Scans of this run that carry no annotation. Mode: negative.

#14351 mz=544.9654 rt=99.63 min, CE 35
Ion m/z	451.5472	481.0592	500.3661	527.2972
RelativeIntensity	2	100	12	5

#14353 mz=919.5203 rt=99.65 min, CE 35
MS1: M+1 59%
Ion m/z	413.4829	431.4222	487.4854	505.3925	755.5707	773.5594
RelativeIntensity	7	8	12	19	6	100

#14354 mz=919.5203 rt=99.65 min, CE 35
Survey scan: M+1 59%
Ion m/z	413.3919	431.3475	487.3726	488.3627	505.4113	506.4222	755.4886	756.4918	773.5278	774.5648
RelativeIntensity	6	9	11	3	21	7	5	2	100	43

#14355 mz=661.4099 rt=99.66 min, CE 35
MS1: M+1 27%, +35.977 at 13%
Ion m/z	213.9999	279.2290	339.3290	349.3323	444.9543	459.4890	473.4711	485.0385	489.4014	495.5200	503.5654	513.2526	521.1353	539.3110	553.6786	557.0734	572.0497	587.5379	597.2109	615.2669	617.4394	620.6237	643.4496
RelativeIntensity	3	3	2	2	5	2	2	3	5	3	2	2	3	4	3	9	5	9	38	100	7	5	14

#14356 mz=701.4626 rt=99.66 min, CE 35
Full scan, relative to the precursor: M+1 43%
Ion m/z	256.8791	279.2364	287.3405	299.2362	339.4006	359.0599	371.4468	389.2644	403.2175	431.5303	445.3149	447.3415	448.5182	527.2440	555.6140	560.9860	615.8216	625.6967	655.1802	657.6351	663.3822	664.7637	683.6230	684.8207	685.7894	686.5887
RelativeIntensity	4	5	6	5	4	2	3	3	2	15	8	51	10	2	100	3	4	3	10	7	3	6	89	39	22	23

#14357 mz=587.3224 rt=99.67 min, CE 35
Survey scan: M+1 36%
Ion m/z	279.2917	280.3466	569.8948	570.9302
RelativeIntensity	100	31	4	4

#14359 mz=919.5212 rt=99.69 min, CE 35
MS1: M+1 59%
Ion m/z	413.3712	414.4485	431.3315	432.3564	487.3043	488.4171	505.3995	506.3773	507.3873	756.4757	773.6859	774.5742	775.6260
RelativeIntensity	4	4	5	5	6	8	10	15	3	5	28	100	30

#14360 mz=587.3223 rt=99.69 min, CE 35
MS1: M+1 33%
Ion m/z	279.2829	544.5303	569.3824	570.3289
RelativeIntensity	100	3	5	4

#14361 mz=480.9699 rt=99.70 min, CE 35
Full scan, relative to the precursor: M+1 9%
Ion m/z	169.0084	216.1116	219.0003	231.0805	249.2161	255.2091	268.9429	281.0889	282.1828	331.1423	332.0782	345.9817	415.0263	418.3423	419.6750	421.7051	433.0621	434.5186	435.4277	436.2355	437.5376	438.4481	444.2280	445.3244	449.1937	453.7758	460.0283	463.4971
RelativeIntensity	44	4	15	17	8	8	4	100	5	59	3	4	2	7	4	3	2	33	4	7	26	6	3	7	24	2	3	24

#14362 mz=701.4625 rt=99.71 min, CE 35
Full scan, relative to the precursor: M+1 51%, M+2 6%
Ion m/z	368.9611	401.2566	405.3118	413.4500	415.7167	431.4048	432.4962	445.3868	447.4626	448.4319	463.4808	486.3838	537.6425	555.6023	615.7199	623.5660	626.2970	645.4642	654.9786	655.7925	657.8300	673.7997	681.2294	682.6574	683.6071	684.7003	685.6237	686.7798
RelativeIntensity	4	4	3	6	3	16	2	4	22	5	4	3	9	100	3	2	7	6	2	18	5	2	7	7	61	46	35	13

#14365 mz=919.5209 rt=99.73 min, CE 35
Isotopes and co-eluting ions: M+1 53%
Ion m/z	413.3555	414.3579	431.4006	432.4222	487.3776	488.3618	505.4028	506.3962	507.3605	755.8864	756.7177	773.6841	774.5892	775.5451
RelativeIntensity	4	4	7	5	6	9	12	18	3	2	4	28	100	29

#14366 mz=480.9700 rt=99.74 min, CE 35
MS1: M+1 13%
Ion m/z	168.9650	218.9194	228.9405	231.0818	248.9258	255.2534	256.3181	281.1108	282.0526	331.0968	340.8239	354.2663	389.1823	397.3206	416.4001	434.4886	435.1575	436.3994	437.3985	438.0997	439.4602	445.4273	449.3078	453.7359	462.9101	463.7921	464.5130	465.4721
RelativeIntensity	46	31	4	24	6	5	3	89	4	100	7	5	3	9	4	50	15	17	17	4	3	3	21	10	54	20	8	5

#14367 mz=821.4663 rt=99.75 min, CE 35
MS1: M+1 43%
Ion m/z	244.8531	251.1519	289.1764	307.2248	311.6882	507.5263	521.6030	539.4310	587.2162	635.6010	642.4160	645.5022	670.5085	723.4025	733.8096	734.8568	737.5071	757.3921	760.2347	775.3490	777.2451	785.5001	786.4029	789.4507	794.3527	802.8953	803.5934	805.1240
RelativeIntensity	7	9	100	40	10	47	11	7	15	10	13	19	9	9	8	9	21	32	9	73	7	14	12	12	10	16	13	51

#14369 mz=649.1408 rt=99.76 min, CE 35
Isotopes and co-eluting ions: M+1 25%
Ion m/z	336.3110	364.4145	367.1138	395.0847	397.3356	411.0307	462.1443	470.2605	545.2835	547.2242	549.3931	552.5023	563.2372	565.3798	582.0020	584.8593	587.3303	591.6260	594.6156	602.4169	603.2883	605.2887	613.1136	631.3668	632.7310	634.5081
RelativeIntensity	7	5	2	7	2	4	2	3	3	3	13	5	5	6	4	2	10	3	4	3	6	100	4	25	4	3

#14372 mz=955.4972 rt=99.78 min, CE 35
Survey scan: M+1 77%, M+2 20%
Ion m/z	311.1292	322.6979	499.5107	558.6624	645.4991	700.8458	821.4037	866.9229	917.6762	927.7112	937.7706	939.0493
RelativeIntensity	12	43	51	39	14	100	23	17	29	15	46	9

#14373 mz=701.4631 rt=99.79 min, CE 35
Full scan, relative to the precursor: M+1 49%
Ion m/z	269.3096	285.3405	335.2262	413.2192	431.4876	432.2418	447.2994	448.4683	450.6598	465.3177	466.5266	533.5982	534.1987	536.9796	555.4775	556.5938	634.3817	658.5441	666.5484	683.5845	684.7120	685.6718	686.7437	687.6829
RelativeIntensity	7	9	4	2	7	9	44	21	2	3	4	5	2	3	100	40	4	17	6	54	57	48	28	8

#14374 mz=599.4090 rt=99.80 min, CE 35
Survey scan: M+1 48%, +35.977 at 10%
Ion m/z	285.2964	287.1285	301.1107	325.1157	337.1913	341.0379	361.3487	381.2925	385.3394	391.4144	419.2842	426.2927	467.5107	489.3611	505.4830	507.5324	513.8200	521.4299	523.4366	527.3537	539.5009	541.5102	545.4204	553.3617	555.6920	557.5340	563.3763	581.4568
RelativeIntensity	5	5	6	3	2	3	2	2	3	3	13	2	4	3	3	7	2	9	2	5	10	11	9	11	3	6	45	100

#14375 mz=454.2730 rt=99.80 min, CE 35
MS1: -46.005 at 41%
Ion m/z	407.3487	408.4073	435.7713
RelativeIntensity	6	100	4

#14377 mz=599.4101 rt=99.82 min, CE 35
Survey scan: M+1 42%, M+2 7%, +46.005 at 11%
Ion m/z	201.0861	207.1329	243.2138	297.3575	299.2276	301.2472	339.6807	359.3425	388.2286	391.4584	407.3945	419.4421	431.2977	439.4644	457.6644	515.1599	521.5477	539.5589	540.5477	541.5309	545.4420	548.5672	554.0561	557.7531	563.4402	569.6987	581.5384	584.4623
RelativeIntensity	2	5	2	6	2	5	3	3	3	3	3	4	3	3	5	2	4	7	2	5	7	3	4	3	53	5	100	2

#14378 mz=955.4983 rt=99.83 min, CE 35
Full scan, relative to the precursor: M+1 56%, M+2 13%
Ion m/z	410.1666	449.0959	629.8101	658.4958	661.4999	699.9435	700.6669	716.6219	739.8202	764.7054	856.0690	871.1985	877.2048	893.5473	894.1778	919.3701	937.3764	939.5476
RelativeIntensity	16	15	100	19	12	44	62	23	64	17	24	42	14	19	8	50	35	21

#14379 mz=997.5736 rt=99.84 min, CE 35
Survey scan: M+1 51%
Ion m/z	545.5304	668.7888	700.1952	704.6359	745.7578	760.7662	915.2924	981.5698
RelativeIntensity	6	100	26	18	10	10	28	92

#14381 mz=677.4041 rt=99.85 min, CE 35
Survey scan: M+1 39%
Ion m/z	269.3273	280.3192	383.3000	461.3164	488.9392	495.5958	498.1357	511.7032	522.2269	529.2984	530.5642	538.6700	539.8090	552.4916	555.8376	557.7010	569.4466	572.3895	590.7921	595.2672	596.4620	610.3307	614.2029	617.9544	632.3589	634.7426	653.1631	659.7117
RelativeIntensity	6	5	10	5	6	2	3	4	4	3	13	9	4	4	5	5	3	5	4	5	9	7	58	3	100	9	2	5

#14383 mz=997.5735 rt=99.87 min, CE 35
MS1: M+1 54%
Ion m/z	554.7699	587.5250	668.6528	669.2932	680.9339	752.5616	761.5554	782.0879	817.5820	829.0648	855.3126	915.9084	956.1343	967.7166	980.6882	981.6259
RelativeIntensity	16	9	11	14	5	24	28	14	12	17	5	19	52	7	26	100

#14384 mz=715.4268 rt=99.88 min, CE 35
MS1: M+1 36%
Ion m/z	339.1954	385.1651	403.2266	445.2679	447.4265	449.3145	459.3747	461.4129	463.3696	464.4201	465.5355	468.2392	472.8304	478.0492	497.0621	533.8784	535.4341	587.6564	599.7205	651.0522	653.3481	669.2071	671.6198	679.6497	683.6077	696.9790	698.6113	699.7074
RelativeIntensity	3	3	6	7	3	17	10	16	7	3	9	6	5	4	4	3	15	3	6	6	5	100	11	7	7	15	7	30

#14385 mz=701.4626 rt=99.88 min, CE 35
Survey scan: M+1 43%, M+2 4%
Ion m/z	286.1573	287.2611	374.7604	384.2742	431.4061	432.3019	447.5268	448.5366	450.3317	480.2014	482.4279	555.5250	556.4826	566.0225	602.6486	617.8882	639.6950	642.2065	656.5588	658.5776	659.4118	661.9266	666.5280	683.7727	684.7224	685.7291	686.7933	687.7319
RelativeIntensity	6	14	4	11	4	3	30	6	6	6	3	72	63	7	8	4	3	8	13	26	7	3	13	69	100	96	38	50

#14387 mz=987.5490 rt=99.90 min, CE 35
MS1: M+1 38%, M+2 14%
Ion m/z	293.2418	325.2032	379.0719	391.0580	397.2836	415.2145	455.3296	493.3960	530.3804	569.1920	657.4886	674.8397	675.4985	691.6716	749.4937	761.3997	781.4373	797.5482	817.1542	829.0043	897.1984	907.5359	913.4714	942.9587	943.6245	951.3301	958.9454	968.9689
RelativeIntensity	50	17	47	12	100	72	12	53	45	15	21	16	14	51	27	22	27	17	15	16	43	27	13	26	14	67	19	20

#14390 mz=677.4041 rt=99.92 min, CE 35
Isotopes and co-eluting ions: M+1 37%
Ion m/z	313.3531	337.4159	420.8386	487.5880	498.4039	512.0970	522.6742	538.4501	555.3637	556.5649	573.9128	577.2924	592.2012	614.3690	619.4900	630.4624	632.2255	634.1441	636.6191	642.2839	648.1968	660.2584
RelativeIntensity	5	7	3	3	2	3	14	13	7	28	10	7	2	50	8	2	100	41	5	13	5	54

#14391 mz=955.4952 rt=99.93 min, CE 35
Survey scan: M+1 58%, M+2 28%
Ion m/z	560.4593	626.4717	685.4286	699.5811	702.0185	703.7601	723.9203	865.6028	881.6764	910.0560	918.2206	920.2255	923.6844	924.6486
RelativeIntensity	52	22	15	22	100	32	45	10	13	12	22	60	22	12

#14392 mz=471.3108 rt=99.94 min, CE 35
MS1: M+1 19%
Ion m/z	409.4507	427.4015	453.4307
RelativeIntensity	5	100	2

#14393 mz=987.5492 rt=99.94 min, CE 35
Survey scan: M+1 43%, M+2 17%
Ion m/z	293.1384	301.2921	305.0180	322.9389	377.1429	397.2975	633.1609	655.2536	656.5603	657.2952	663.5217	673.4371	675.9119	677.3920	685.2742	787.4755	814.7671	819.3832	870.6396	902.7206	908.8152	913.4170	922.8169	924.2340	950.9998	967.7800	969.6008	970.2883
RelativeIntensity	44	11	17	12	11	100	11	35	28	14	17	41	8	12	16	14	8	13	5	25	21	13	20	17	17	9	16	40

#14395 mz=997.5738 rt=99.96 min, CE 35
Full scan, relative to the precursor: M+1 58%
Ion m/z	433.4340	463.4612	484.4767	616.3964	680.2116	703.2021	708.3528	731.0469	746.8728	798.9681	863.8524	887.8411	912.2389	935.7117	939.6069	941.2727	960.3401	965.3707	978.4797	979.4232	980.7678	991.3864
RelativeIntensity	22	7	23	9	24	16	16	29	20	23	12	22	21	64	20	23	18	100	12	62	9	6

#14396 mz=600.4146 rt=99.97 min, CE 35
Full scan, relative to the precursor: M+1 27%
Ion m/z	259.1940	261.2653	285.2762	311.1922	339.2150	401.4639	417.6845	419.3661	425.3267	427.6925	497.4705	520.7411	523.2196	523.9084	539.7143	541.2599	545.5902	546.5613	554.3387	556.1114	558.5917	563.4422	564.5291	581.5092	582.4462	583.3336	585.3121	598.3155
RelativeIntensity	5	3	4	4	3	4	7	7	4	3	5	4	18	6	10	5	7	3	3	4	6	59	50	100	77	5	6	3

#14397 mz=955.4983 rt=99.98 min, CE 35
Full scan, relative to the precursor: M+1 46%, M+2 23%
Ion m/z	293.3417	327.0873	370.2909	468.2657	502.0646	557.4205	595.8168	623.1197	626.1276	678.4033	681.0447	782.6937	815.2313	868.7761	872.5176	897.5652	913.3270	917.0231	933.8868	938.0158	940.0583
RelativeIntensity	21	18	39	16	28	69	10	22	100	32	26	89	43	33	54	22	31	27	28	61	28

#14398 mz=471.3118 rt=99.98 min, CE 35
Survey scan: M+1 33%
Ion m/z	409.2343	425.1212	426.8206	427.5227
RelativeIntensity	3	3	10	100

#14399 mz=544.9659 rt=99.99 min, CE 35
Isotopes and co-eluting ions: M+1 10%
Ion m/z	297.1321	471.6589	473.2795	481.0181	482.1422	487.1470	491.2568	499.4052	500.4955	501.2874	502.4295	527.2583	529.8077	530.5549
RelativeIntensity	2	5	4	10	100	4	3	5	6	8	11	6	2	3

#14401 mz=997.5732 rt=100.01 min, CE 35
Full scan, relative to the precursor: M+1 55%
Ion m/z	490.8792	724.6312	933.1246	950.8601	951.5889	952.4156	953.3582	978.6100	979.6200	980.9412
RelativeIntensity	20	10	30	23	38	21	63	34	100	47

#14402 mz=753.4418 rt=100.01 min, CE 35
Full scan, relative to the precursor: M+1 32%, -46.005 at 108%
Ion m/z	301.1320	313.3692	319.3162	411.7225	473.2311	479.2180	480.8376	554.2576	563.5219	625.9011	679.2736	681.6968	691.7061	708.6967	709.3735	721.6671	724.3460	735.5027	736.3608
RelativeIntensity	30	9	28	40	25	29	14	6	10	12	22	39	12	13	6	7	78	100	18

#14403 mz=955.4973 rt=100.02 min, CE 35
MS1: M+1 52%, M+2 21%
Ion m/z	323.3180	395.2873	405.0776	469.3407	475.1844	527.3729	528.3650	626.5325	627.6960	685.8237	701.3659	719.1949	747.4636	853.5620	878.2711	893.9944	913.4179	921.6175	937.0496	939.3737	940.1404	940.8198
RelativeIntensity	14	3	4	100	3	32	6	5	17	9	3	4	2	14	11	3	24	5	32	24	8	4

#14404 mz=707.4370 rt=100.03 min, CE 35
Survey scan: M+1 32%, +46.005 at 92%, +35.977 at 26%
Ion m/z	211.1442	253.2236	277.3390	373.4235	397.3563	429.2648	432.6566	443.5112	447.2032	454.4050	455.3856	465.3492	475.3367	512.8562	544.6253	551.2331	577.3040	599.3599	608.2446	633.7921	647.4995	653.3185	661.3470	662.5004	663.6437	673.4590	676.8980	689.5807
RelativeIntensity	62	28	100	6	7	62	15	8	60	6	6	7	15	11	16	23	7	8	5	11	6	31	17	8	10	9	6	28

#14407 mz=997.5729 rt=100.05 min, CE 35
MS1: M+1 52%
Ion m/z	358.1159	445.1752	503.7852	668.4136	669.1942	820.6141	845.3823	875.2244	896.5212	927.6974	935.2661	942.3688	952.1484	953.7207	954.8076	962.4578	964.3402	968.7806	978.3414	979.6570	980.5203	981.5483	982.2279
RelativeIntensity	9	30	18	100	31	8	4	17	9	5	12	24	21	50	30	30	31	3	13	52	32	17	30

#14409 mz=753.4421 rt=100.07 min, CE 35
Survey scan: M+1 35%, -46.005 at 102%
Ion m/z	403.4812	412.4752	437.4551	449.2567	467.2950	471.3690	481.2490	551.8639	564.5448	573.7569	577.6484	587.3417	607.5082	619.2947	620.2734	625.6440	629.2966	635.0984	651.7304	659.6858	688.1641	695.4897	707.4611	709.5313	718.0361	721.6124	723.8204	735.2922
RelativeIntensity	10	26	38	22	5	48	29	10	43	36	22	21	100	6	21	5	34	17	25	82	19	16	88	61	37	5	12	28

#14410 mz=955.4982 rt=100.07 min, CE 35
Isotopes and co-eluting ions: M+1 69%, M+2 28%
Ion m/z	379.4567	425.6577	427.1262	469.4030	487.4768	626.3895	627.5715	688.6093	701.8370	774.9161	815.1518	831.2114	914.3425	920.5330	921.7110	938.5829	939.7540	941.2930
RelativeIntensity	8	2	6	100	4	7	3	11	2	4	3	8	6	5	3	12	18	9

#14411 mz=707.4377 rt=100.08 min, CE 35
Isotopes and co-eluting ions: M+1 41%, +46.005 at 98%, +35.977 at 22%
Ion m/z	211.0713	253.1143	263.2679	277.2731	277.8867	297.0829	299.3353	427.2713	429.3360	447.2400	489.5436	495.2940	513.2845	517.6611	526.5763	559.0880	583.1956	586.5521	591.3906	622.8243	650.0111	651.6373	653.3401	661.5505	663.5062	669.4383	689.1683	690.0452
RelativeIntensity	67	10	9	100	2	2	5	2	32	45	3	3	12	3	3	7	4	3	6	9	3	4	13	5	8	4	23	6

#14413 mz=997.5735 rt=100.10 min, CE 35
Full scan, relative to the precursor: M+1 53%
Ion m/z	313.0981	335.3311	436.0886	636.4863	638.3694	639.4158	644.5494	648.3519	667.7120	668.6160	703.6000	705.2330	706.0981	744.5276	797.6445	902.6366	925.5824	964.5902	966.8352	980.5994	981.2081	981.9131
RelativeIntensity	3	7	8	9	9	6	19	13	8	92	10	18	12	16	16	20	20	13	13	100	18	7

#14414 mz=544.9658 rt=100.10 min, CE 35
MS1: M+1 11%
Ion m/z	480.9507	482.1287	500.2767	501.3831	502.3523	509.2759	527.4787
RelativeIntensity	12	100	5	7	6	2	11

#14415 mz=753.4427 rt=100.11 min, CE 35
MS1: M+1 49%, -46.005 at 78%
Ion m/z	249.2586	293.1583	387.0485	407.1685	413.7520	472.1763	473.4940	497.7622	519.8932	540.1044	582.4675	592.7963	608.7658	631.4442	643.4517	655.6589	670.1819	699.9892	701.0542	708.3965	715.7059	718.1860	722.5854	736.6586	737.7795	739.4435	748.7985	749.8694
RelativeIntensity	20	11	10	11	17	13	49	7	13	23	39	41	8	12	6	11	55	6	9	100	7	43	32	43	9	10	12	32

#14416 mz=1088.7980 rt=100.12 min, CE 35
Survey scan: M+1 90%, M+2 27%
Ion m/z	439.3528	442.2159	501.4282	561.4680	677.5402	713.7269	758.2672	759.5070	783.6304	791.5532	837.7290	919.6576	931.5837	947.7046	987.0948	1001.9940	1028.9585	1043.1694	1043.9349	1045.2688	1047.5289	1059.0659	1061.6754	1072.1454	1073.9003
RelativeIntensity	7	6	11	16	4	8	69	100	8	4	6	5	5	15	9	16	13	79	61	24	17	12	14	9	4

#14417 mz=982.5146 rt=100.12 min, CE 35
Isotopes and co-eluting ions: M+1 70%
Ion m/z	385.1880	518.7582	522.4591	597.7312	651.4746	670.0366	685.4940	711.7045	715.3259	731.9712	763.8481	768.5695	784.8358	848.2904	886.2461	895.6298	897.8098	921.1846	929.8728	936.1019	939.4718	944.8362	946.6754	950.7473	961.9508	963.6320	964.7898	968.0922
RelativeIntensity	35	16	25	22	16	84	17	52	75	58	40	21	71	17	42	60	100	31	29	28	17	12	28	12	61	62	53	12

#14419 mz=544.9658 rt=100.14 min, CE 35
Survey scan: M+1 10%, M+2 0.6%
Ion m/z	481.0499
RelativeIntensity	100

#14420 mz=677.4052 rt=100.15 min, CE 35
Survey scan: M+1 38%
Ion m/z	363.9611	379.3098	383.3726	396.2539	399.3435	431.0903	437.3836	449.1153	461.3224	503.3048	511.3837	537.4960	555.4153	571.1028	572.7202	573.3738	593.1183	595.3687	601.6350	613.3841	617.1585	631.2766	632.0421	633.5893	641.3737	645.7671	659.3732	675.8954
RelativeIntensity	4	7	9	4	4	8	4	4	13	6	12	13	37	12	27	5	15	17	5	66	8	100	6	22	17	6	48	4

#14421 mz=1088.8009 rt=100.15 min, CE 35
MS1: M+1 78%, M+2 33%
Ion m/z	631.7651	635.6078	712.4479	740.5872	758.1517	759.5256	820.5829	832.5907	835.7953	981.2402	1017.7520	1019.9092	1026.8676	1036.9857	1043.0032	1043.7319	1045.6974	1071.4617	1074.3396
RelativeIntensity	3	8	3	5	7	37	8	4	10	2	3	10	7	3	16	100	3	4	2

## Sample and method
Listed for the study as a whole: Petroselinum crispum, blank sample
Mass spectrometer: LTQ-FT (Thermo Fisher Scientific)
Sample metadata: organism: Petroselinum crispum; tissue: shoot; cultivar: Paramount; treatment: cultivation shelf grown
Data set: LC-MS analysis of parsley
Repository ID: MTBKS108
